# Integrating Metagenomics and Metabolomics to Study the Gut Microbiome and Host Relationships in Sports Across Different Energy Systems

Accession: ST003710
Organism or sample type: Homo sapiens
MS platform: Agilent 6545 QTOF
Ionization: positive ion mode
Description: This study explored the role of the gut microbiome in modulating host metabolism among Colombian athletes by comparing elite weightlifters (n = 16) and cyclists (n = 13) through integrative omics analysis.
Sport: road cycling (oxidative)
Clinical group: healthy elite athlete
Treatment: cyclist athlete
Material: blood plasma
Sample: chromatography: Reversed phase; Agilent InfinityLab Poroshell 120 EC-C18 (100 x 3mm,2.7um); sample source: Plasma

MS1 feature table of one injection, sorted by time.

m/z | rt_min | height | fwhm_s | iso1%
776.525 | 14.41 | 1.6e3 | 7 | -
239.149 | 14.41 | 1.6e3 | 9 | -
836.666 | 14.41 | 1.5e3 | 24 | -
849.558 | 14.41 | 1.4e3 | 19 | -
161.133 | 14.41 | 1.3e3 | 7 | -
800.673 | 14.41 | 1.3e3 | 9 | -
788.557 | 14.42 | 3.2e3 | 12 | -
87.937 | 14.42 | 2.2e3 | 10 | -
835.662 | 14.42 | 1.8e3 | 21 | -
195.122 | 14.42 | 1.8e3 | 18 | -
184.087 | 14.42 | 1.4e3 | 12 | -
755.607 | 14.42 | 1.4e3 | 25 | -
467.374 | 14.44 | 9.1e3 | 5 | 32
449.363 | 14.44 | 5.9e3 | 7 | 38
431.353 | 14.44 | 2.8e3 | 8 | -
920.455 | 14.44 | 2.7e3 | 57 | -
74.938 | 14.44 | 2.0e3 | 21 | -
866.501 | 14.44 | 1.5e3 | 11 | -
764.591 | 14.44 | 1.3e3 | 13 | -
420.215 | 14.46 | 7.4e3 | 4 | -
355.070 | 14.46 | 5.5e3 | 4 | -
587.425 | 14.46 | 2.2e3 | 13 | 64
223.170 | 14.46 | 1.9e3 | 12 | -
121.040 | 14.46 | 1.9e3 | 25 | -
826.560 | 14.46 | 1.8e3 | 22 | -
832.288 | 14.46 | 1.5e3 | 7 | -
609.437 | 14.46 | 1.3e3 | 13 | -
84.946 | 14.47 | 2.3e3 | 97 | -
864.499 | 14.47 | 1.8e3 | 30 | -
158.154 | 14.47 | 1.7e3 | 20 | -
561.413 | 14.47 | 1.5e3 | 10 | -
716.518 | 14.49 | 5.3e3 | 6 | 59
116.972 | 14.49 | 3.9e3 | 111 | -
587.512 | 14.49 | 2.4e3 | 20 | -
878.483 | 14.49 | 1.5e3 | 25 | -
902.487 | 14.49 | 1.3e3 | 8 | -
281.248 | 14.51 | 3.8e3 | 8 | -
861.502 | 14.51 | 2.0e3 | 79 | -
102.091 | 14.51 | 1.8e3 | 18 | -
400.415 | 14.51 | 1.7e3 | 7 | -
230.247 | 14.51 | 1.4e3 | 12 | -
536.431 | 14.51 | 1.3e3 | 4 | -
153.128 | 14.52 | 2.0e3 | 4 | -
511.397 | 14.52 | 2.0e3 | 4 | -
725.558 | 14.52 | 1.7e3 | 33 | -
413.305 | 14.52 | 1.6e3 | 6 | -
407.335 | 14.52 | 1.5e3 | 25 | -
776.563 | 14.52 | 1.3e3 | 11 | -
892.518 | 14.52 | 1.3e3 | 13 | -
414.301 | 14.54 | 7.8e3 | 5 | -
533.382 | 14.54 | 6.6e3 | 5 | 25
684.563 | 14.54 | 3.1e3 | 18 | -
565.411 | 14.54 | 2.5e3 | 14 | 83
135.117 | 14.54 | 2.4e3 | 87 | -
453.358 | 14.54 | 2.3e3 | 17 | -
719.571 | 14.54 | 2.0e3 | 27 | -
448.350 | 14.54 | 1.6e3 | 17 | -
743.621 | 14.54 | 1.6e3 | 6 | -
419.352 | 14.54 | 1.5e3 | 10 | -
672.491 | 14.55 | 8.1e3 | 5 | 30
746.570 | 14.55 | 3.8e3 | 20 | -
471.368 | 14.55 | 2.4e3 | 6 | -
263.237 | 14.55 | 2.2e3 | 11 | -
823.641 | 14.55 | 1.8e3 | 24 | -
865.523 | 14.55 | 1.6e3 | 28 | 77
886.509 | 14.57 | 2.4e3 | 67 | -
716.561 | 14.57 | 2.0e3 | 19 | -
536.398 | 14.57 | 1.8e3 | 11 | -
526.432 | 14.57 | 1.6e3 | 13 | -
904.479 | 14.59 | 7.1e3 | 58 | -
552.403 | 14.59 | 5.7e3 | 6 | 41
507.366 | 14.59 | 4.7e3 | 9 | -
85.942 | 14.59 | 4.0e3 | 128 | -
59.049 | 14.59 | 1.9e3 | 41 | -
502.398 | 14.59 | 1.5e3 | 7 | -
165.091 | 14.59 | 1.3e3 | 9 | -
912.524 | 14.59 | 1.3e3 | 14 | -
543.399 | 14.60 | 3.4e3 | 14 | 46
577.408 | 14.60 | 2.4e3 | 9 | -
417.337 | 14.60 | 2.4e3 | 10 | -
391.357 | 14.60 | 2.2e3 | 21 | -
433.367 | 14.60 | 1.8e3 | 16 | -
589.445 | 14.60 | 1.7e3 | 6 | -
719.540 | 14.60 | 1.6e3 | 35 | -
336.327 | 14.62 | 6.8e3 | 13 | -
355.071 | 14.62 | 3.7e3 | 4 | -
797.588 | 14.62 | 3.1e3 | 11 | -
390.314 | 14.62 | 2.9e3 | 9 | -
412.296 | 14.62 | 2.5e3 | 4 | -
748.610 | 14.62 | 1.4e3 | 22 | -
587.455 | 14.62 | 1.4e3 | 12 | -
628.464 | 14.64 | 8.0e3 | 5 | 35
521.385 | 14.64 | 2.8e3 | 10 | 57
885.498 | 14.64 | 2.4e3 | 14 | -
896.453 | 14.64 | 2.0e3 | 56 | 72
699.532 | 14.64 | 1.8e3 | 24 | -
319.300 | 14.64 | 1.8e3 | 8 | -
560.402 | 14.64 | 1.6e3 | 18 | -
773.649 | 14.64 | 1.6e3 | 9 | -
121.072 | 14.64 | 1.6e3 | 39 | -
863.508 | 14.64 | 1.5e3 | 21 | -
519.405 | 14.65 | 5.6e3 | 5 | -
537.415 | 14.65 | 4.9e3 | 5 | -
475.379 | 14.65 | 2.9e3 | 13 | -
129.018 | 14.65 | 2.4e3 | 89 | -
889.529 | 14.65 | 2.2e3 | 79 | -
878.478 | 14.65 | 1.8e3 | 26 | -
798.455 | 14.65 | 1.7e3 | 40 | -
441.321 | 14.65 | 1.4e3 | 8 | -
480.335 | 14.65 | 1.3e3 | 12 | -
689.559 | 14.65 | 1.3e3 | 7 | -
161.096 | 14.67 | 5.0e3 | 5 | -
531.367 | 14.67 | 3.9e3 | 7 | -
485.356 | 14.67 | 1.4e3 | 5 | -
503.333 | 14.67 | 1.4e3 | 23 | -
484.437 | 14.69 | 3.3e3 | 4 | -
378.298 | 14.69 | 2.7e3 | 10 | -
482.405 | 14.69 | 1.7e3 | 8 | -
788.349 | 14.69 | 1.6e3 | 17 | -
818.564 | 14.69 | 1.4e3 | 8 | -
236.237 | 14.69 | 1.4e3 | 12 | -
516.376 | 14.69 | 1.4e3 | 12 | -
479.334 | 14.70 | 2.4e3 | 23 | -
431.352 | 14.70 | 2.3e3 | 6 | -
888.521 | 14.70 | 2.2e3 | 88 | -
304.318 | 14.70 | 1.7e3 | 9 | -
584.471 | 14.70 | 1.6e3 | 8 | -
520.337 | 14.70 | 1.5e3 | 18 | -
468.385 | 14.70 | 1.4e3 | 16 | -
866.496 | 14.70 | 1.4e3 | 22 | -
821.589 | 14.72 | 2.2e3 | 16 | -
789.560 | 14.72 | 2.1e3 | 42 | -
105.033 | 14.72 | 1.9e3 | 38 | -
98.974 | 14.72 | 1.8e3 | 9 | -
823.538 | 14.74 | 3.2e3 | 31 | -
619.483 | 14.74 | 2.7e3 | 12 | 44
823.645 | 14.74 | 2.0e3 | 8 | -
777.523 | 14.74 | 1.8e3 | 41 | -
921.457 | 14.74 | 1.7e3 | 83 | -
492.377 | 14.74 | 1.6e3 | 4 | -
568.477 | 14.74 | 1.5e3 | 16 | -
429.373 | 14.75 | 4.5e3 | 39 | -
798.630 | 14.75 | 3.8e3 | 15 | 39
755.575 | 14.75 | 2.6e3 | 14 | -
848.648 | 14.75 | 1.5e3 | 12 | -
503.409 | 14.77 | 5.0e3 | 5 | -
640.536 | 14.77 | 2.9e3 | 20 | 48
767.537 | 14.77 | 2.4e3 | 24 | -
352.340 | 14.77 | 2.1e3 | 52 | -
774.653 | 14.77 | 1.7e3 | 9 | -
751.562 | 14.77 | 1.4e3 | 8 | -
540.412 | 14.79 | 8.6e3 | 5 | 34
59.931 | 14.79 | 2.2e3 | 55 | -
310.311 | 14.80 | 8.8e3 | 5 | -
257.248 | 14.80 | 4.2e3 | 3 | -
732.606 | 14.80 | 4.2e3 | 39 | -
465.218 | 14.80 | 3.9e3 | 5 | -
493.389 | 14.80 | 3.6e3 | 15 | 49
97.102 | 14.80 | 2.3e3 | 8 | -
71.086 | 14.80 | 2.3e3 | 10 | -
353.266 | 14.80 | 2.0e3 | 4 | -
816.638 | 14.80 | 1.7e3 | 57 | -
924.485 | 14.80 | 1.6e3 | 50 | -
93.956 | 14.80 | 1.5e3 | 6 | -
239.237 | 14.82 | 7.2e3 | 5 | -
95.086 | 14.82 | 4.1e3 | 6 | -
83.086 | 14.82 | 2.0e3 | 5 | -
468.389 | 14.82 | 1.8e3 | 5 | -
399.252 | 14.82 | 1.8e3 | 7 | -
137.132 | 14.82 | 1.7e3 | 7 | -
853.562 | 14.82 | 1.6e3 | 9 | -
393.320 | 14.82 | 1.5e3 | 26 | -
798.601 | 14.84 | 4.3e3 | 15 | -
797.452 | 14.84 | 3.4e3 | 32 | -
461.325 | 14.84 | 2.1e3 | 5 | -
577.483 | 14.84 | 1.9e3 | 13 | -
631.455 | 14.84 | 1.5e3 | 4 | -
865.525 | 14.84 | 1.5e3 | 15 | -
379.227 | 14.85 | 7.2e3 | 6 | 40
798.614 | 14.85 | 4.5e3 | 11 | -
499.377 | 14.85 | 2.7e3 | 14 | -
864.487 | 14.85 | 1.9e3 | 18 | -
934.517 | 14.85 | 1.9e3 | 19 | -
735.620 | 14.85 | 1.3e3 | 12 | -
437.364 | 14.85 | 1.3e3 | 7 | -
496.385 | 14.87 | 9.4e3 | 5 | 35
281.248 | 14.87 | 5.3e3 | 9 | -
414.431 | 14.87 | 4.0e3 | 6 | -
444.347 | 14.87 | 2.9e3 | 5 | -
263.237 | 14.87 | 2.2e3 | 7 | -
886.503 | 14.87 | 2.1e3 | 17 | -
764.592 | 14.87 | 1.6e3 | 15 | -
561.487 | 14.87 | 1.4e3 | 18 | -
892.515 | 14.87 | 1.4e3 | 8 | -
250.087 | 14.88 | 6.0e3 | 4 | -
536.468 | 14.88 | 5.5e3 | 4 | -
119.086 | 14.88 | 3.7e3 | 9 | -
232.076 | 14.88 | 2.5e3 | 4 | -
59.049 | 14.88 | 1.8e3 | 19 | -
864.501 | 14.88 | 1.7e3 | 26 | -
819.571 | 14.88 | 1.5e3 | 13 | -
574.385 | 14.90 | 5.7e3 | 6 | 37
905.482 | 14.90 | 5.0e3 | 58 | -
255.211 | 14.90 | 3.0e3 | 4 | -
745.625 | 14.90 | 2.3e3 | 5 | -
445.368 | 14.90 | 2.1e3 | 45 | -
800.612 | 14.90 | 1.9e3 | 30 | -
853.556 | 14.90 | 1.8e3 | 11 | -
751.572 | 14.90 | 1.7e3 | 7 | -
485.354 | 14.90 | 1.7e3 | 12 | -
547.402 | 14.90 | 1.4e3 | 6 | -
596.510 | 14.92 | 3.0e3 | 21 | 61
473.363 | 14.92 | 2.6e3 | 20 | -
107.086 | 14.92 | 2.4e3 | 43 | -
579.424 | 14.92 | 1.5e3 | 9 | -
912.523 | 14.92 | 1.4e3 | 16 | -
467.374 | 14.93 | 4.9e3 | 8 | 44
807.629 | 14.93 | 2.8e3 | 20 | -
833.646 | 14.93 | 2.6e3 | 25 | -
513.356 | 14.93 | 2.6e3 | 33 | -
755.601 | 14.93 | 2.4e3 | 30 | -
794.520 | 14.93 | 1.4e3 | 8 | -
305.248 | 14.95 | 5.8e3 | 4 | -
481.351 | 14.95 | 3.3e3 | 5 | -
719.539 | 14.95 | 2.3e3 | 50 | -
713.501 | 14.95 | 2.1e3 | 32 | -
824.612 | 14.95 | 1.9e3 | 32 | -
857.587 | 14.95 | 1.8e3 | 33 | -
826.551 | 14.95 | 1.7e3 | 10 | -
848.648 | 14.95 | 1.3e3 | 4 | -
407.335 | 14.97 | 2.6e3 | 45 | -
778.569 | 14.97 | 2.1e3 | 48 | -
815.575 | 14.97 | 1.9e3 | 8 | -
719.579 | 14.97 | 1.9e3 | 10 | -
898.464 | 14.97 | 1.8e3 | 12 | -
720.553 | 14.97 | 1.7e3 | 25 | -
868.517 | 14.97 | 1.3e3 | 15 | -
948.481 | 14.98 | 1.9e3 | 32 | -
733.614 | 14.98 | 1.9e3 | 9 | -
922.466 | 14.98 | 1.7e3 | 58 | -
132.102 | 14.98 | 1.6e3 | 6 | -
158.154 | 14.98 | 1.6e3 | 12 | -
141.113 | 14.98 | 1.5e3 | 13 | -
865.490 | 14.98 | 1.4e3 | 6 | -
518.391 | 14.98 | 1.4e3 | 17 | -
560.402 | 14.98 | 1.4e3 | 8 | -
82.938 | 14.98 | 1.3e3 | 7 | -
57.935 | 15.00 | 4.0e3 | 109 | -
890.525 | 15.00 | 2.1e3 | 41 | -
931.498 | 15.00 | 1.8e3 | 44 | -
837.239 | 15.00 | 1.7e3 | 24 | -
872.544 | 15.00 | 1.4e3 | 17 | -
270.278 | 15.02 | 3.8e3 | 9 | -
850.562 | 15.02 | 1.9e3 | 46 | -
748.529 | 15.02 | 1.4e3 | 11 | -
355.070 | 15.02 | 1.3e3 | 6 | -
645.497 | 15.03 | 5.4e3 | 5 | 45
781.624 | 15.03 | 2.8e3 | 5 | -
823.516 | 15.03 | 2.5e3 | 8 | -
502.397 | 15.03 | 1.9e3 | 16 | -
721.589 | 15.03 | 1.4e3 | 10 | -
777.470 | 15.03 | 1.3e3 | 7 | -
531.368 | 15.05 | 7.5e3 | 5 | 39
408.333 | 15.05 | 7.2e3 | 6 | -
363.311 | 15.05 | 3.6e3 | 8 | -
501.396 | 15.05 | 3.0e3 | 8 | -
672.526 | 15.05 | 2.8e3 | 10 | -
591.461 | 15.05 | 1.6e3 | 23 | -
485.360 | 15.05 | 1.5e3 | 7 | -
491.372 | 15.07 | 8.1e3 | 11 | 42
475.340 | 15.07 | 5.3e3 | 5 | -
541.389 | 15.07 | 4.3e3 | 11 | 41
125.133 | 15.07 | 4.1e3 | 4 | -
707.504 | 15.07 | 2.4e3 | 4 | -
848.639 | 15.07 | 2.1e3 | 9 | -
587.429 | 15.07 | 1.8e3 | 8 | -
417.337 | 15.07 | 1.7e3 | 8 | -
57.070 | 15.08 | 8.4e3 | 6 | -
83.086 | 15.08 | 8.2e3 | 4 | -
71.086 | 15.08 | 7.3e3 | 5 | -
519.405 | 15.08 | 7.0e3 | 12 | 34
97.102 | 15.08 | 6.9e3 | 6 | -
221.227 | 15.08 | 6.8e3 | 4 | -
137.133 | 15.08 | 6.1e3 | 4 | -
406.331 | 15.08 | 6.0e3 | 15 | -
507.366 | 15.08 | 5.8e3 | 5 | -
477.356 | 15.08 | 5.7e3 | 5 | -
81.070 | 15.08 | 5.3e3 | 6 | -
85.101 | 15.08 | 4.8e3 | 6 | -
441.299 | 15.08 | 4.6e3 | 25 | -
533.382 | 15.08 | 4.5e3 | 6 | -
487.340 | 15.08 | 4.2e3 | 7 | -
485.324 | 15.08 | 3.8e3 | 7 | -
690.535 | 15.08 | 3.8e3 | 4 | -
69.070 | 15.08 | 3.7e3 | 14 | -
619.491 | 15.08 | 3.6e3 | 14 | -
433.211 | 15.08 | 3.5e3 | 5 | -
485.385 | 15.08 | 3.0e3 | 17 | -
539.372 | 15.08 | 2.7e3 | 22 | -
461.325 | 15.08 | 2.6e3 | 9 | -
150.027 | 15.08 | 2.5e3 | 28 | -
151.148 | 15.08 | 2.4e3 | 4 | -
426.208 | 15.08 | 2.2e3 | 4 | -
339.273 | 15.08 | 2.0e3 | 4 | -
503.334 | 15.08 | 1.9e3 | 4 | -
577.482 | 15.08 | 1.9e3 | 18 | -
485.355 | 15.08 | 1.8e3 | 7 | -
468.388 | 15.08 | 1.8e3 | 14 | -
559.471 | 15.08 | 1.5e3 | 7 | -
354.337 | 15.10 | 5.5e3 | 10 | -
515.372 | 15.10 | 4.8e3 | 9 | -
319.300 | 15.10 | 3.5e3 | 12 | -
578.418 | 15.10 | 3.4e3 | 12 | -
475.379 | 15.10 | 3.1e3 | 9 | -
277.217 | 15.10 | 2.4e3 | 21 | -
477.393 | 15.10 | 2.3e3 | 10 | -
633.471 | 15.10 | 2.2e3 | 31 | -
494.394 | 15.10 | 1.6e3 | 5 | -
629.503 | 15.10 | 1.5e3 | 11 | -
415.321 | 15.12 | 5.0e3 | 4 | -
473.325 | 15.12 | 4.1e3 | 4 | -
543.402 | 15.12 | 2.9e3 | 11 | -
635.485 | 15.12 | 1.9e3 | 6 | -
748.581 | 15.12 | 1.9e3 | 23 | -
600.469 | 15.12 | 1.9e3 | 14 | -
468.379 | 15.12 | 1.9e3 | 8 | -
147.117 | 15.12 | 1.5e3 | 8 | -
601.478 | 15.12 | 1.3e3 | 11 | -
281.248 | 15.13 | 8.3e3 | 6 | -
788.560 | 15.13 | 8.1e3 | 6 | 43
791.578 | 15.13 | 7.7e3 | 6 | -
263.238 | 15.13 | 7.3e3 | 5 | -
814.572 | 15.13 | 6.1e3 | 5 | 58
559.398 | 15.13 | 5.2e3 | 13 | 48
449.363 | 15.13 | 5.2e3 | 13 | -
552.484 | 15.13 | 3.8e3 | 16 | 53
823.541 | 15.13 | 3.8e3 | 13 | -
852.553 | 15.13 | 3.3e3 | 33 | 53
821.587 | 15.13 | 3.1e3 | 29 | -
700.526 | 15.13 | 2.4e3 | 27 | -
726.505 | 15.13 | 2.3e3 | 14 | -
779.577 | 15.13 | 2.2e3 | 6 | -
55.055 | 15.13 | 2.1e3 | 10 | -
293.175 | 15.13 | 2.1e3 | 19 | -
149.046 | 15.13 | 2.0e3 | 36 | -
620.495 | 15.13 | 1.7e3 | 14 | -
593.476 | 15.13 | 1.6e3 | 6 | -
757.621 | 15.15 | 8.3e3 | 147 | -
798.602 | 15.15 | 6.4e3 | 34 | -
463.341 | 15.15 | 5.8e3 | 12 | 37
798.631 | 15.15 | 5.4e3 | 34 | -
337.202 | 15.15 | 5.3e3 | 4 | -
776.522 | 15.15 | 4.9e3 | 6 | 48
537.414 | 15.15 | 4.1e3 | 13 | -
835.663 | 15.15 | 3.5e3 | 27 | 79
507.273 | 15.15 | 3.1e3 | 8 | -
822.597 | 15.15 | 2.9e3 | 19 | -
775.569 | 15.15 | 2.7e3 | 51 | -
779.603 | 15.15 | 2.5e3 | 17 | -
431.353 | 15.15 | 2.4e3 | 24 | -
847.543 | 15.15 | 2.4e3 | 50 | -
776.572 | 15.15 | 2.3e3 | 61 | -
177.112 | 15.15 | 2.0e3 | 27 | -
465.357 | 15.15 | 2.0e3 | 15 | -
791.627 | 15.15 | 2.0e3 | 48 | -
133.101 | 15.15 | 1.8e3 | 16 | -
751.568 | 15.15 | 1.8e3 | 6 | -
842.604 | 15.15 | 1.7e3 | 6 | -
563.426 | 15.15 | 1.5e3 | 15 | -
770.512 | 15.15 | 1.5e3 | 10 | -
846.634 | 15.15 | 1.3e3 | 5 | -
147.080 | 15.17 | 3.7e3 | 8 | -
319.284 | 15.17 | 2.4e3 | 7 | -
768.666 | 15.17 | 2.3e3 | 15 | -
744.666 | 15.17 | 1.9e3 | 14 | -
520.436 | 15.17 | 1.9e3 | 50 | -
347.280 | 15.18 | 3.4e3 | 4 | -
508.458 | 15.18 | 3.3e3 | 15 | -
801.622 | 15.18 | 1.7e3 | 10 | -
840.639 | 15.18 | 1.7e3 | 20 | -
819.568 | 15.18 | 1.6e3 | 6 | -
224.128 | 15.20 | 2.9e3 | 20 | -
813.555 | 15.20 | 2.0e3 | 18 | -
629.380 | 15.20 | 1.4e3 | 9 | -
902.490 | 15.20 | 1.3e3 | 8 | -
921.454 | 15.20 | 1.3e3 | 7 | -
746.571 | 15.21 | 4.9e3 | 4 | -
716.558 | 15.21 | 4.5e3 | 15 | -
887.517 | 15.21 | 2.0e3 | 6 | -
102.091 | 15.21 | 1.5e3 | 14 | -
464.431 | 15.23 | 2.1e3 | 14 | -
896.453 | 15.23 | 1.7e3 | 23 | -
922.468 | 15.23 | 1.6e3 | 28 | -
823.602 | 15.23 | 1.5e3 | 8 | -
118.967 | 15.23 | 1.5e3 | 12 | -
496.421 | 15.25 | 4.0e3 | 12 | -
447.404 | 15.25 | 2.7e3 | 11 | -
931.497 | 15.25 | 2.0e3 | 29 | -
724.528 | 15.25 | 2.0e3 | 61 | -
912.524 | 15.25 | 1.9e3 | 35 | -
